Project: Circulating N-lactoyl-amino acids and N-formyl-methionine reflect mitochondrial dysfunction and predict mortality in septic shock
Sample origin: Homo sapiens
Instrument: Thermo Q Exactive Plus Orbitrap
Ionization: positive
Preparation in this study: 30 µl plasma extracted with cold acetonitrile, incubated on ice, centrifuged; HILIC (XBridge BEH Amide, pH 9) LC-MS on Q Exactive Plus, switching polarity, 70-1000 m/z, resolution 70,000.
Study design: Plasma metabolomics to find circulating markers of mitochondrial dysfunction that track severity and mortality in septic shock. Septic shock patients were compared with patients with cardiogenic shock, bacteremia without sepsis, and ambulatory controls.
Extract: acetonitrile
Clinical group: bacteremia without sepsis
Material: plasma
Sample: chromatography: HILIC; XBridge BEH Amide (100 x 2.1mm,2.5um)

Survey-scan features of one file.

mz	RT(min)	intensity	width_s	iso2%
174.079	1.90	6.6e4	14	-
372.301	1.90	6.6e4	22	-
382.295	1.90	5.8e4	10	-
346.286	1.90	5.4e4	25	-
292.170	1.90	5.2e4	23	-
262.159	1.92	8.3e5	28	-
283.122	1.92	8.2e5	13	-
208.057	1.92	5.0e5	14	-
132.068	1.92	4.9e5	12	-
581.239	1.92	4.9e5	33	-
413.110	1.92	4.0e5	11	-
872.770	1.92	3.0e5	26	-
332.149	1.92	2.6e5	18	-
178.090	1.92	2.3e5	11	-
173.071	1.92	1.3e5	29	-
158.060	1.92	1.3e5	19	-
371.227	1.92	1.1e5	17	-
205.043	1.92	9.8e4	18	-
181.072	1.92	9.7e4	11	-
119.090	1.92	8.7e4	28	-
164.040	1.92	8.5e4	16	-
915.811	1.92	8.4e4	16	-
199.144	1.92	7.9e4	11	-
899.787	1.92	7.5e4	16	-
139.032	1.92	7.2e4	16	-
197.001	1.92	6.7e4	35	-
354.264	1.92	6.7e4	27	-
549.375	1.92	5.7e4	6	-
175.087	1.94	7.8e5	18	-
200.103	1.94	3.3e5	12	-
270.127	1.94	2.7e5	13	-
181.043	1.94	1.8e5	13	-
327.201	1.94	1.5e5	17	-
231.149	1.94	1.4e5	13	-
567.325	1.94	1.1e5	19	-
252.116	1.94	7.2e4	14	-
240.056	1.94	7.1e4	14	-
147.055	1.94	5.7e4	17	-
410.326	1.94	5.3e4	7	-
585.262	1.94	5.0e4	11	-
224.061	1.96	5.0e5	16	-
849.773	1.96	1.1e5	18	-
207.043	1.96	9.7e4	16	-
390.260	1.96	9.2e4	16	-
221.038	1.96	7.8e4	17	-
142.086	1.96	7.5e4	16	-
879.740	1.96	6.0e4	12	-
344.228	1.98	1.1e6	17	-
125.107	1.98	8.4e5	5	-
195.123	1.98	5.6e5	12	-
239.149	1.98	4.3e5	13	-
300.201	1.98	3.3e5	13	-
247.051	1.98	3.0e5	11	-
256.175	1.98	1.8e5	14	-
263.025	1.98	1.7e5	12	-
560.311	1.98	1.5e5	13	-
283.175	1.98	1.4e5	13	-
161.018	1.98	1.0e5	11	-
206.958	1.98	1.0e5	13	-
582.296	1.98	9.0e4	16	-
93.021	1.98	8.4e4	23	-
172.097	1.98	6.8e4	40	-
227.175	1.98	6.4e4	11	-
214.089	1.98	4.7e4	18	-
185.119	2.00	2.2e5	11	-
184.097	2.00	1.1e5	13	-
85.028	2.00	1.1e5	12	-
133.086	2.00	8.1e4	8	-
185.116	2.00	8.0e4	6	-
298.097	2.00	6.2e4	13	-
184.169	2.00	4.9e4	8	-
590.321	2.00	4.9e4	8	-
376.169	2.00	4.9e4	7	-
244.052	2.00	4.5e4	14	-
170.107	2.02	8.4e4	5	-
116.107	2.02	5.5e4	89	-
143.082	2.04	8.5e5	12	-
223.144	2.04	2.9e5	16	-
192.099	2.04	1.7e5	13	-
173.129	2.04	1.5e5	16	-
171.113	2.04	1.2e5	13	-
152.107	2.04	9.5e4	13	-
120.081	2.04	5.7e4	14	-
206.067	2.04	5.5e4	27	-
125.107	2.06	1.2e6	8	-
389.257	2.06	4.6e5	17	-
230.186	2.06	1.9e5	13	-
168.123	2.06	1.6e5	12	-
98.060	2.06	1.6e5	14	-
101.071	2.06	1.4e5	14	-
165.066	2.06	1.3e5	11	-
252.173	2.06	9.0e4	16	-
228.171	2.06	6.6e4	10	-
279.159	2.06	6.1e4	49	-
211.144	2.08	6.5e5	12	-
151.097	2.08	6.1e5	12	-
143.118	2.08	5.6e5	13	-
433.283	2.08	3.9e5	18	-
212.118	2.08	3.1e5	18	-
411.094	2.08	3.0e5	18	-
876.799	2.08	2.6e5	34	-
145.061	2.08	1.9e5	13	-
258.066	2.08	1.6e5	16	-
103.050	2.08	1.3e5	10	-
85.028	2.08	1.2e5	7	-
89.060	2.08	9.5e4	13	-
696.437	2.08	7.5e4	22	-
435.297	2.08	6.8e4	7	-
95.086	2.08	6.8e4	18	-
146.980	2.08	4.7e4	7	-
73.076	2.08	4.6e4	12	-
118.068	2.08	4.5e4	75	-
428.069	2.10	1.1e6	24	-
564.359	2.10	1.0e6	20	8
114.091	2.10	5.1e5	10	-
608.385	2.10	4.6e5	23	-
74.096	2.10	3.8e5	8	-
261.065	2.10	3.7e5	40	-
186.126	2.10	2.9e5	13	-
239.048	2.10	2.7e5	22	-
223.084	2.10	2.2e5	13	-
904.591	2.10	2.0e5	8	29
244.058	2.10	2.0e5	31	-
244.191	2.10	1.6e5	22	-
245.050	2.10	1.3e5	31	-
627.535	2.10	1.2e5	10	-
171.115	2.10	1.2e5	12	-
326.157	2.10	1.0e5	8	-
167.118	2.10	9.0e4	12	-
502.330	2.10	8.1e4	18	-
199.181	2.10	7.4e4	45	-
653.415	2.10	6.4e4	18	-
185.044	2.10	6.0e4	11	-
205.134	2.10	5.6e4	8	-
329.005	2.10	5.2e4	38	-
409.183	2.10	4.8e4	12	-
226.180	2.12	1.6e5	22	-
273.157	2.12	1.4e5	18	-
250.093	2.12	9.7e4	12	-
278.154	2.12	8.3e4	22	-
876.559	2.12	7.5e4	6	-
509.344	2.12	7.1e4	21	-
256.263	2.12	6.9e4	31	-
300.142	2.12	6.4e4	7	-
129.052	2.12	6.3e4	8	-
359.298	2.12	5.4e4	6	-
104.071	2.14	4.5e5	5	-
322.176	2.14	2.4e5	7	-
357.236	2.14	1.2e5	18	-
379.249	2.14	7.5e4	17	-
156.077	2.16	1.3e5	30	-
110.060	2.16	5.9e4	14	-
116.071	2.18	5.7e5	12	-
75.055	2.18	2.6e5	14	-
652.411	2.18	1.8e5	22	-
159.076	2.18	1.8e5	12	-
384.079	2.18	1.3e5	21	-
170.081	2.18	1.0e5	12	-
880.591	2.18	1.0e5	10	-
101.035	2.18	8.7e4	13	-
220.060	2.18	7.2e4	13	-
274.119	2.18	6.9e4	16	-
364.247	2.18	6.8e4	31	-
188.103	2.18	6.6e4	7	-
109.052	2.18	6.2e4	12	-
878.572	2.18	5.9e4	8	-
438.321	2.18	4.8e4	18	-
154.086	2.18	4.8e4	11	-
570.356	2.20	5.1e5	28	-
74.096	2.20	5.0e5	12	-
80.050	2.20	4.8e5	10	-
429.073	2.20	2.0e5	21	-
852.560	2.20	1.5e5	7	-
575.503	2.20	1.3e5	8	-
603.534	2.20	8.3e4	16	-
658.287	2.20	7.8e4	33	-
262.069	2.20	5.0e4	10	-
170.101	2.20	4.8e4	18	-
115.095	2.20	4.7e4	30	-
100.112	2.22	1.6e5	82	-
167.074	2.22	1.5e5	11	-
572.370	2.22	1.5e5	6	-
153.002	2.22	7.1e4	16	-
130.159	2.24	4.9e5	12	-
166.086	2.24	2.1e5	13	-
582.424	2.24	1.7e5	16	-
579.395	2.24	1.0e5	17	-
442.353	2.24	9.7e4	22	-
194.104	2.24	9.7e4	12	-
430.065	2.24	9.0e4	22	-
243.134	2.24	7.7e4	18	-
520.392	2.24	7.7e4	13	-
211.108	2.24	7.6e4	10	-
464.313	2.24	5.7e4	12	-
470.315	2.24	4.7e4	18	-
547.358	2.26	9.2e5	28	-
169.097	2.26	5.5e5	19	-
566.321	2.26	2.9e5	30	-
412.306	2.26	2.0e5	24	-
580.410	2.26	1.6e5	11	-
